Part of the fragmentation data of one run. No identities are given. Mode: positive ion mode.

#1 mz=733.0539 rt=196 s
131.0025,333
149.0148,353
377.0187,496
602.0192,251
622.0317,999
623.0269,287
640.9977,157
644.0040,659

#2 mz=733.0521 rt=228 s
115.0393,111
131.0026,216
149.0154,230
167.0204,110
377.0164,498
602.0220,206
622.0322,999
623.0354,182
644.0078,710

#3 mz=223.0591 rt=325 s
131.0038,219
151.0233,136
169.0366,226
191.0024,462
207.0333,663
209.0116,999
210.0143,283

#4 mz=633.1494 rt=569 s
73.0486,35
223.0618,34
225.0412,34
225.0650,60
285.0113,60
287.0126,34
299.0608,64
301.0605,65
355.0658,55
356.0707,50
357.0693,177
358.0720,39
361.0318,72
633.1500,999

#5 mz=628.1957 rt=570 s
223.0648,655
224.0658,156
225.0454,221
266.9991,121
281.0526,129
285.0116,361
299.0629,491
300.0650,125
341.0197,90
355.0717,999
356.0723,394
357.0697,182
359.0293,205
360.0300,107
371.1026,197
372.1029,78
373.0891,81
429.0945,116

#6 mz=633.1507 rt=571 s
223.0642,117
225.0475,74
225.0681,78
266.9987,84
285.0117,50
301.0627,77
356.0696,129
357.0698,202
361.0357,57
633.1492,999

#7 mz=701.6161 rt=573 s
131.0853,43
184.0750,469
355.3012,86
384.3276,999
385.3323,260
386.3351,43
401.3540,511
402.3563,171
665.5986,380
666.6036,170
667.5980,34

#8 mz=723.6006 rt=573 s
184.0742,248
185.0784,22
578.5238,12
579.5306,22
720.5580,17
721.5551,9
723.6014,999

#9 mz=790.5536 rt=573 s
184.0741,134
263.2372,34
265.2542,40
339.2897,37
341.3046,35
350.2704,49
603.5354,999
604.5386,446
605.5410,90

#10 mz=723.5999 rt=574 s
184.0746,277
185.0776,17
579.5275,18
580.5322,9
720.5586,19
721.5607,13
723.6010,999

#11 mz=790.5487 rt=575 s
184.0743,138
263.2381,32
265.2518,34
339.2909,31
341.3064,35
350.2688,45
352.2854,36
603.5351,999
604.5394,443
605.5427,89

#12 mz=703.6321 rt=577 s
125.0016,36
184.0752,999
185.0762,54
339.2909,64
384.3284,59
401.3533,41
701.5740,128
703.6334,853

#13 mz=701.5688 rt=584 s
124.9982,44
184.0744,999
266.2861,45
279.2722,40
339.2917,213
340.2922,55
384.3243,68
401.3589,41
565.5286,76
600.5120,136
601.5135,75
602.5211,47
603.5363,110
701.5697,395

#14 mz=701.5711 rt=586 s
184.0744,999
185.0759,34
279.2712,46
339.2877,132
340.2929,40
384.3252,80
385.3337,40
397.3291,35
600.5060,41
601.5089,37
603.5370,46
665.5887,36
701.5700,324

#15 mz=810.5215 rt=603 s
120.9685,101
146.9829,147
184.0738,819
207.9997,999
209.0018,56
603.5352,180
604.5384,111
605.5393,54
624.5004,79
625.5099,135
626.5271,60
627.5338,58
629.5588,51
723.4927,49
748.5066,44
807.5559,63
808.5833,66
810.5256,232

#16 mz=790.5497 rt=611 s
184.0748,139
185.0771,32
263.2376,41
267.2707,31
337.2736,40
341.3073,50
350.2695,53
603.5358,999
604.5397,463
605.5463,76

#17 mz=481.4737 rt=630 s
225.2328,113
226.2193,530
227.2213,74
243.2476,116
244.2462,55
254.2542,74
281.2979,114
282.2795,999
283.2830,132
284.2866,42
299.3009,67

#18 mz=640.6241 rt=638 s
252.2701,64
264.2699,537
265.2675,144
270.2811,54
282.2810,803
283.2845,190
300.2911,733
301.2937,186
318.3010,307
319.3033,56
340.3597,240
341.3648,67
604.6078,117
605.6083,71
622.6126,999
623.6199,445
624.6242,99
640.6242,243

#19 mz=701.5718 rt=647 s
184.0761,141
203.0573,86
339.2897,310
340.2902,64
397.3276,55
698.9913,77
701.5721,999

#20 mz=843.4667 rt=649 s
305.9798,44
419.3140,33
565.5221,82
587.4940,36
675.5542,999
676.5569,485
677.5613,74
701.5714,103
702.5732,40
839.6756,38
843.4691,39

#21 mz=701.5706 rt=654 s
184.0732,67
339.2881,112
397.3307,50
671.3834,189
672.3944,64
701.5699,999

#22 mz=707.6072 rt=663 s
184.0741,64
203.0564,20
705.5895,32
707.6060,999

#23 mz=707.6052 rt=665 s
184.0746,217
203.0457,79
705.5009,54
705.5903,120
707.6064,999

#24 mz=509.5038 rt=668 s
226.2196,174
253.2633,149
254.2498,999
255.2511,153
271.2760,147
272.2817,71
281.2986,63
282.2809,970
283.2808,128
299.3062,153
310.3097,130
507.3259,45
509.5077,114

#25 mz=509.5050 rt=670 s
225.2348,35
226.2167,269
253.2674,127
254.2496,999
255.2515,149
256.2613,34
271.2768,136
272.2801,47
281.2977,85
282.2801,928
283.2823,189
299.3094,147
300.3119,33
310.3137,223
311.3118,70
327.3411,35
507.3271,35
509.5027,35

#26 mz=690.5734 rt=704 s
155.1462,58
411.3493,174
433.3305,120
439.3771,130
461.3608,120
467.4053,121
495.4401,101
517.4217,98
545.4572,67
686.4407,65
687.4441,773
688.4395,207
690.5702,999

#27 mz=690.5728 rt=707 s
411.3488,30
433.3282,38
686.4399,79
687.4434,999
688.4461,234
690.5754,168

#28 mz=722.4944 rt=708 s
439.2039,34
495.2677,163
496.2723,75
551.3314,150
552.3384,64
607.3942,180
608.3942,85
663.4557,110
664.4600,70
685.4365,999
686.4417,261

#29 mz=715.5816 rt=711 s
411.3507,87
412.3561,31
433.3274,31
439.3777,36
465.3938,27
487.3755,31
495.4464,36
521.4617,32
523.4666,29
571.4751,32
715.5840,999

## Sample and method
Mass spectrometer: maXis
Run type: blank
Method: C18 UHPLC, positive mode, maXis Impact
Project: GFOP - Food - plate25 complex mixed
Accession: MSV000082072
